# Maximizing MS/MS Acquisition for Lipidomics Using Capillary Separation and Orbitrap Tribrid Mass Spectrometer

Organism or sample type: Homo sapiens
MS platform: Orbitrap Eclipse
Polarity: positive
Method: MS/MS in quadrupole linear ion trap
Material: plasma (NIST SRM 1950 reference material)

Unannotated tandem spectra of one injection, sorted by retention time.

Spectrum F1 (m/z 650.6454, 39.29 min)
[264.199,1.00], [550.941,0.58], [632.661,0.41], [466.887,0.34], [508.809,0.30], [282.240,0.28], [439.717,0.23], [523.714,0.21], [481.851,0.15], [582.964,0.14], [67.089,0.14], [95.063,0.13], [120.992,0.12], [397.931,0.10], [509.256,0.10], [424.936,0.09], [524.140,0.09], [356.676,0.09], [383.068,0.07], [383.765,0.07], [117.124,0.07], [93.054,0.07], [398.902,0.07], [252.314,0.07], [343.086,0.06], [104.904,0.06], [147.152,0.06], [184.169,0.06], [614.632,0.06], [119.044,0.05], [633.718,0.05], [149.017,0.05], [397.472,0.04], [499.908,0.04], [546.093,0.04], [564.000,0.04]

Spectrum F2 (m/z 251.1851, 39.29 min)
[235.101,1.00], [58.929,0.72], [196.080,0.47], [57.007,0.46], [100.982,0.35], [223.982,0.30], [150.054,0.27], [59.954,0.24], [234.023,0.23], [148.966,0.20], [95.987,0.15], [192.226,0.13], [191.025,0.12], [206.103,0.12], [210.028,0.12], [83.080,0.10], [98.909,0.10], [168.122,0.10], [193.195,0.09], [152.009,0.07], [178.079,0.07], [97.020,0.07], [179.123,0.06], [228.967,0.06], [135.020,0.06], [207.206,0.06], [55.007,0.05], [136.082,0.05], [197.926,0.05], [209.220,0.04], [167.110,0.04], [162.957,0.04], [206.888,0.04], [88.938,0.04], [84.044,0.04], [86.992,0.04]

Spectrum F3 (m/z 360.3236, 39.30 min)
[128.975,1.00], [185.083,0.80], [301.149,0.57], [163.146,0.39], [343.347,0.38], [175.107,0.30], [173.081,0.28], [177.125,0.25], [70.952,0.24], [108.993,0.22], [273.845,0.19], [143.071,0.19], [96.989,0.19], [249.079,0.18], [68.923,0.17], [284.986,0.17], [228.765,0.16], [156.915,0.16], [159.182,0.15], [81.065,0.14], [230.946,0.14], [273.087,0.14], [333.233,0.14], [167.073,0.14], [211.091,0.14], [122.874,0.13], [136.953,0.13], [256.886,0.13], [265.080,0.13], [227.001,0.12], [171.037,0.12], [163.870,0.12], [232.841,0.12], [203.178,0.12], [189.004,0.12], [219.090,0.12]

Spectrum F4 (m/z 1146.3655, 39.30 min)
[298.883,1.00], [220.985,0.96], [239.115,0.92], [222.074,0.91], [226.966,0.56], [149.093,0.55], [224.822,0.52], [300.031,0.51], [297.884,0.36], [297.067,0.34], [605.643,0.32], [400.968,0.30], [104.098,0.28], [166.990,0.28], [300.726,0.27], [437.744,0.27], [386.682,0.25], [482.701,0.24], [428.909,0.23], [782.756,0.23], [449.012,0.22], [280.903,0.21], [600.498,0.20], [241.212,0.20], [296.152,0.20], [168.936,0.19], [223.043,0.19], [845.385,0.19], [754.667,0.18], [721.180,0.18], [972.940,0.17], [739.220,0.17], [765.480,0.16], [463.659,0.15], [826.482,0.15], [240.835,0.15]

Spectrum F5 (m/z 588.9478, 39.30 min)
[358.959,1.00], [373.844,0.76], [457.728,0.56], [442.703,0.51], [401.044,0.44], [415.710,0.32], [441.874,0.32], [416.132,0.32], [372.848,0.28], [485.215,0.25], [466.915,0.25], [443.105,0.25], [499.898,0.24], [479.176,0.24], [356.661,0.24], [526.995,0.22], [548.802,0.21], [397.729,0.21], [382.890,0.20], [225.074,0.20], [354.671,0.20], [508.890,0.20], [357.050,0.19], [299.160,0.19], [484.796,0.17], [371.311,0.16], [506.995,0.16], [399.899,0.15], [562.849,0.13], [425.278,0.13], [357.695,0.13], [483.164,0.12], [509.212,0.12], [285.242,0.12], [484.166,0.11], [359.769,0.11]

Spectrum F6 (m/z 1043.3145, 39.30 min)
[511.979,1.00], [553.988,0.91], [526.825,0.42], [469.797,0.37], [552.973,0.35], [442.819,0.34], [400.681,0.32], [426.846,0.29], [441.666,0.28], [468.905,0.25], [525.986,0.24], [399.768,0.24], [427.941,0.23], [585.940,0.21], [384.820,0.20], [506.251,0.19], [484.794,0.18], [519.750,0.18], [511.000,0.16], [385.940,0.15], [357.659,0.15], [834.502,0.14], [584.837,0.14], [804.337,0.13], [511.495,0.13], [609.726,0.12], [523.886,0.12], [627.812,0.12], [483.830,0.12], [562.907,0.11], [699.548,0.11], [622.494,0.11], [551.120,0.11], [554.360,0.11], [597.648,0.11], [521.836,0.10]

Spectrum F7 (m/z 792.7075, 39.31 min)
[184.072,1.00], [521.549,0.37], [519.464,0.30], [495.464,0.29], [547.542,0.27], [493.503,0.15], [549.541,0.15], [575.517,0.13], [315.360,0.10], [523.592,0.08], [314.342,0.08], [86.070,0.07], [577.561,0.07], [80.987,0.06], [109.074,0.06], [313.239,0.05], [83.072,0.05], [135.092,0.04], [122.943,0.03], [733.552,0.03], [97.051,0.03], [71.032,0.03], [603.617,0.03], [163.019,0.03], [211.191,0.03], [121.135,0.03], [775.460,0.03], [576.011,0.03], [263.253,0.02], [185.023,0.02], [237.202,0.02], [69.000,0.02], [85.065,0.02], [257.160,0.02], [535.598,0.02], [523.200,0.02]

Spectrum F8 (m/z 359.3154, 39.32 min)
[99.054,1.00], [100.094,0.34], [270.170,0.15], [341.360,0.15], [70.996,0.09], [57.016,0.08], [177.127,0.08], [97.099,0.08], [109.125,0.07], [81.078,0.07], [83.069,0.05], [285.122,0.05], [137.096,0.05], [73.023,0.04], [226.198,0.04], [205.102,0.03], [257.200,0.03], [287.044,0.03], [207.076,0.03], [121.087,0.03], [92.966,0.03], [196.935,0.03], [340.947,0.03], [107.046,0.03], [299.111,0.03], [111.034,0.03], [161.135,0.02], [163.132,0.02], [269.018,0.02], [259.232,0.02], [191.128,0.02], [164.946,0.02], [148.991,0.02], [113.102,0.02]

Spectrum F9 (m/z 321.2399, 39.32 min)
[98.990,1.00], [95.082,0.71], [111.117,0.49], [97.052,0.46], [69.029,0.44], [81.018,0.40], [109.117,0.35], [57.039,0.35], [149.070,0.33], [303.070,0.32], [121.095,0.31], [123.126,0.29], [67.021,0.24], [71.057,0.20], [263.030,0.18], [279.166,0.18], [285.090,0.18], [54.948,0.18], [171.128,0.17], [107.037,0.17], [261.002,0.16], [177.142,0.15], [167.060,0.15], [163.156,0.14], [125.116,0.13], [139.026,0.13], [237.141,0.13], [195.098,0.13], [75.020,0.13], [179.143,0.12], [187.067,0.10], [136.973,0.10], [126.959,0.09], [227.149,0.09], [203.163,0.09], [215.155,0.09]

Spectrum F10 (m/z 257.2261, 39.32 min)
[56.979,1.00], [183.127,0.44], [201.022,0.44], [142.106,0.41], [80.994,0.40], [95.015,0.38], [71.012,0.35], [107.970,0.33], [54.972,0.31], [68.981,0.30], [85.099,0.28], [88.970,0.28], [135.859,0.27], [133.167,0.25], [238.993,0.24], [109.042,0.23], [83.050,0.23], [187.222,0.22], [105.000,0.21], [121.077,0.20], [144.981,0.20], [158.969,0.19], [229.147,0.18], [175.140,0.18], [147.191,0.18], [123.136,0.16], [97.042,0.16], [163.141,0.16], [135.058,0.14], [197.150,0.14], [103.101,0.14], [211.194,0.14], [111.119,0.14], [67.058,0.13], [151.144,0.13], [215.139,0.13]

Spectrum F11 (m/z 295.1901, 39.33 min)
[225.012,1.00], [72.977,0.23], [91.026,0.21], [227.080,0.14], [56.992,0.13], [221.149,0.07], [249.154,0.04], [95.104,0.03], [193.142,0.03], [277.126,0.03], [175.029,0.02], [133.026,0.02], [149.071,0.02], [161.067,0.02]

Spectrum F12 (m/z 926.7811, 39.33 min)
[926.770,1.00], [100.119,0.17], [644.601,0.08], [648.702,0.05], [573.528,0.03], [574.740,0.03], [523.514,0.03], [135.126,0.02], [340.038,0.02], [527.324,0.02], [327.183,0.02], [478.292,0.02], [537.743,0.02], [868.187,0.02], [121.018,0.02], [452.762,0.02], [716.391,0.02], [243.013,0.02], [809.893,0.02], [791.544,0.02], [81.028,0.02], [763.095,0.02], [750.453,0.02], [392.367,0.02], [425.697,0.02], [433.263,0.02], [670.376,0.02], [623.679,0.02], [82.998,0.02], [649.013,0.02], [624.214,0.02], [728.559,0.01], [356.809,0.01], [184.214,0.01], [597.160,0.01], [597.678,0.01]

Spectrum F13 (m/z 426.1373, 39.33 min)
[355.772,1.00], [383.803,0.33], [229.017,0.30], [100.996,0.18], [270.879,0.13], [271.225,0.13], [349.297,0.07], [348.915,0.07], [71.075,0.06], [292.303,0.06], [85.090,0.05], [383.339,0.05], [357.436,0.05], [355.043,0.04], [98.989,0.04], [370.108,0.04], [123.016,0.04], [397.836,0.03], [83.953,0.03], [314.198,0.03], [70.097,0.03], [205.910,0.03], [288.879,0.03], [143.086,0.03], [227.128,0.03], [309.244,0.03], [111.127,0.02], [202.963,0.02], [202.114,0.02], [369.728,0.02], [381.267,0.02], [310.301,0.02], [357.876,0.02], [82.983,0.02], [409.042,0.02]

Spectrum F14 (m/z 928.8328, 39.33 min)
[928.838,1.00], [183.973,0.21], [854.764,0.19], [86.100,0.18], [74.941,0.18], [911.227,0.14], [567.247,0.13], [672.487,0.12], [104.110,0.10], [836.464,0.10], [313.293,0.09], [202.872,0.09], [883.194,0.09], [433.288,0.08], [201.215,0.08], [533.867,0.08], [100.024,0.08], [832.306,0.08], [574.384,0.08], [76.107,0.08], [618.307,0.08], [502.240,0.07], [869.528,0.07], [849.825,0.07], [200.888,0.07], [542.272,0.07], [804.598,0.07], [524.799,0.07], [646.364,0.07], [754.848,0.07], [826.780,0.07], [843.800,0.07], [175.138,0.07], [778.630,0.07], [716.325,0.06], [442.376,0.06]

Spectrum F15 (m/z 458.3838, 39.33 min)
[127.140,1.00], [308.294,0.69], [203.151,0.59], [199.085,0.32], [109.128,0.25], [181.207,0.23], [180.845,0.22], [88.111,0.21], [71.098,0.19], [185.004,0.17], [314.925,0.14], [139.160,0.11], [121.002,0.10], [74.038,0.10], [202.776,0.09], [97.076,0.09], [152.890,0.09], [56.978,0.08], [149.133,0.08], [377.875,0.08], [165.035,0.08], [284.771,0.07], [359.043,0.07], [260.028,0.06], [402.350,0.06], [69.005,0.06], [367.078,0.06], [399.157,0.06], [131.032,0.06], [398.185,0.05], [327.126,0.05], [311.109,0.05], [270.220,0.05], [204.071,0.05], [387.197,0.05], [143.024,0.05]

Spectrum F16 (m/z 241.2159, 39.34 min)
[57.007,1.00], [68.953,0.74], [82.924,0.57], [55.039,0.54], [222.982,0.47], [109.137,0.45], [97.024,0.45], [95.095,0.39], [181.008,0.34], [157.002,0.32], [159.012,0.31], [71.057,0.31], [123.020,0.28], [125.020,0.27], [198.910,0.26], [114.112,0.26], [121.048,0.24], [111.051,0.24], [104.887,0.24], [81.116,0.24], [107.059,0.22], [184.974,0.21], [152.953,0.19], [155.162,0.19], [93.046,0.18], [100.091,0.18], [72.980,0.17], [212.944,0.17], [91.060,0.16], [113.122,0.16], [171.153,0.15], [163.128,0.15], [129.040,0.15], [194.963,0.14], [130.981,0.13], [168.956,0.12]

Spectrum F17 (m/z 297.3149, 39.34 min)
[227.000,1.00], [56.957,0.42], [224.981,0.38], [54.958,0.32], [283.014,0.25], [83.083,0.25], [72.959,0.25], [90.982,0.24], [70.951,0.20], [280.995,0.19], [69.032,0.18], [97.074,0.18], [80.971,0.17], [121.114,0.17], [95.113,0.14], [226.038,0.14], [111.092,0.13], [228.952,0.13], [85.053,0.13], [279.013,0.09], [125.079,0.09], [153.102,0.08], [123.135,0.08], [199.177,0.08], [133.070,0.08], [109.026,0.08], [135.132,0.07], [66.970,0.07], [139.076,0.07], [181.076,0.07], [254.990,0.06], [203.187,0.05], [145.068,0.05], [75.014,0.04], [99.057,0.04], [92.089,0.04]

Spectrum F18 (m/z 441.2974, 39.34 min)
[99.054,1.00], [352.140,0.36], [159.046,0.14], [381.303,0.13], [181.070,0.10], [385.130,0.08], [135.094,0.07], [102.111,0.06], [56.986,0.06], [71.086,0.06], [96.977,0.06], [202.977,0.05], [81.059,0.05], [123.108,0.05], [121.121,0.05], [109.081,0.04], [111.055,0.04], [315.139,0.04], [184.068,0.04], [371.770,0.04], [95.060,0.04], [153.047,0.03], [329.213,0.03], [85.063,0.03], [265.084,0.03], [384.699,0.03], [171.205,0.03], [199.233,0.03], [282.914,0.02], [89.071,0.02], [127.138,0.02], [67.007,0.02], [117.106,0.02], [101.065,0.02], [197.015,0.02]

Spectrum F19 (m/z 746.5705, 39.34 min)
[184.050,1.00], [286.298,0.24], [746.568,0.12], [622.612,0.04], [605.526,0.03], [86.078,0.03], [102.099,0.03], [185.124,0.02], [104.041,0.02]

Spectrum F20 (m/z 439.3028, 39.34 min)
[383.220,1.00], [327.119,0.79], [102.129,0.14], [379.348,0.13], [56.953,0.11], [95.015,0.05], [421.097,0.04], [81.110,0.04], [403.459,0.03], [369.921,0.02], [97.097,0.02], [344.951,0.02]

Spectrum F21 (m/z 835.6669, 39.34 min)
[184.098,1.00], [652.645,0.40], [776.652,0.22], [185.036,0.10], [86.027,0.06], [146.967,0.04]

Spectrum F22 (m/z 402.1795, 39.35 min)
[226.027,1.00], [296.174,0.73], [240.076,0.64], [224.946,0.64], [222.018,0.54], [98.930,0.54], [239.019,0.43], [149.016,0.33], [221.069,0.29], [300.043,0.26], [295.159,0.24], [171.105,0.22], [167.007,0.21], [314.118,0.21], [185.128,0.20], [100.003,0.19], [156.976,0.16], [72.987,0.15], [149.923,0.14], [91.078,0.14], [228.076,0.11], [299.027,0.09], [129.027,0.08], [313.102,0.08], [385.180,0.07], [227.031,0.07], [295.743,0.06], [81.069,0.06], [74.105,0.05], [281.105,0.05], [167.876,0.05], [259.121,0.04], [228.972,0.04], [243.270,0.04], [139.097,0.04], [346.913,0.03]

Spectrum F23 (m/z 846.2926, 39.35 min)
[239.042,1.00], [224.974,0.98], [221.055,0.83], [573.416,0.76], [575.546,0.72], [550.551,0.65], [369.198,0.63], [551.562,0.62], [299.065,0.62], [294.980,0.58], [166.948,0.50], [600.463,0.45], [548.373,0.43], [149.084,0.39], [184.018,0.37], [572.553,0.36], [286.259,0.35], [95.061,0.32], [547.457,0.28], [574.390,0.26], [549.565,0.26], [211.110,0.23], [109.140,0.21], [550.212,0.21], [355.077,0.21], [546.380,0.20], [574.740,0.19], [546.710,0.19], [576.644,0.18], [549.159,0.17], [601.407,0.16], [602.567,0.16], [73.018,0.15], [135.125,0.14], [657.498,0.12], [552.498,0.12]

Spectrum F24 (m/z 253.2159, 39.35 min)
[99.023,1.00], [197.102,0.88], [56.973,0.79], [141.055,0.52], [95.109,0.49], [229.016,0.45], [179.001,0.44], [81.041,0.43], [69.018,0.32], [225.104,0.22], [123.119,0.21], [83.066,0.21], [97.075,0.20], [150.976,0.19], [193.113,0.18], [235.083,0.18], [165.081,0.18], [211.115,0.17], [58.973,0.16], [155.074,0.16], [85.088,0.16], [137.141,0.16], [105.109,0.16], [168.947,0.15], [133.095,0.15], [127.098,0.15], [236.060,0.14], [71.092,0.14], [55.015,0.14], [177.126,0.13], [119.024,0.11], [67.002,0.11], [93.109,0.10], [79.080,0.09], [183.077,0.09], [107.132,0.09]

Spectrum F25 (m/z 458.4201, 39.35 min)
[127.093,1.00], [203.159,0.47], [181.126,0.43], [199.067,0.25], [88.033,0.19], [315.216,0.16], [152.897,0.15], [139.140,0.14], [185.114,0.14], [109.099,0.12], [311.347,0.11], [355.891,0.11], [358.912,0.10], [202.039,0.09], [56.901,0.08], [101.128,0.07], [184.064,0.07], [416.412,0.06], [374.697,0.06], [357.393,0.06], [369.353,0.05], [307.101,0.05], [85.030,0.05], [441.305,0.05], [338.155,0.05], [425.863,0.05], [322.996,0.04], [144.138,0.04], [397.701,0.04], [157.061,0.04], [235.290,0.04], [159.024,0.04], [245.181,0.04], [358.061,0.04], [247.107,0.04], [439.948,0.04]

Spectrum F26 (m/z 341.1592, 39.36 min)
[91.021,1.00], [99.082,0.84], [72.995,0.33], [324.996,0.21], [85.086,0.09], [71.014,0.09], [56.996,0.05], [285.032,0.05], [97.083,0.04], [250.129,0.04], [323.071,0.03], [105.077,0.03], [136.940,0.03], [93.050,0.03], [54.900,0.03], [149.022,0.03], [324.268,0.03], [66.928,0.03], [83.061,0.03], [123.072,0.03], [68.956,0.03], [74.970,0.02], [163.091,0.02], [121.147,0.02], [228.998,0.02]

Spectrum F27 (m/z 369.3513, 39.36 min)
[129.082,1.00], [111.096,0.68], [101.089,0.44], [284.987,0.43], [147.105,0.40], [357.750,0.29], [91.087,0.27], [72.975,0.25], [71.086,0.23], [355.058,0.17], [56.955,0.16], [148.997,0.09], [301.055,0.08], [268.912,0.07], [167.024,0.06], [299.048,0.05], [54.969,0.05], [151.000,0.04], [83.110,0.03], [169.049,0.03]

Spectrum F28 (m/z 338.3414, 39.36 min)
[56.954,1.00], [100.054,0.81], [210.191,0.80], [213.173,0.74], [227.104,0.63], [249.184,0.55], [182.121,0.52], [110.994,0.42], [68.995,0.42], [83.100,0.39], [97.053,0.37], [277.176,0.36], [95.026,0.35], [209.061,0.34], [221.178,0.32], [149.078,0.29], [165.035,0.28], [70.936,0.26], [85.092,0.24], [123.064,0.24], [84.025,0.24], [70.100,0.23], [102.065,0.22], [326.115,0.22], [193.073,0.20], [88.033,0.20], [81.040,0.20], [179.089,0.17], [238.054,0.17], [323.371,0.16], [128.066,0.16], [119.133,0.16], [71.985,0.16], [153.098,0.15], [54.936,0.15], [305.373,0.14]

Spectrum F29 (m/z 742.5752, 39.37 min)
[184.159,1.00], [603.684,0.13], [539.896,0.05], [621.743,0.04], [512.833,0.02], [622.110,0.02], [470.660,0.02], [240.159,0.02]

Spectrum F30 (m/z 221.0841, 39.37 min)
[148.982,1.00], [73.006,0.20], [91.026,0.16], [93.016,0.09], [56.981,0.07], [177.132,0.06], [209.121,0.06], [74.978,0.05], [181.127,0.05], [97.101,0.04], [121.122,0.04], [139.028,0.04], [95.084,0.04], [162.955,0.03], [109.055,0.03], [123.126,0.03], [92.043,0.03], [107.144,0.03], [73.986,0.02], [89.112,0.02], [105.045,0.02], [135.081,0.02], [55.072,0.02], [81.057,0.02], [166.999,0.02]
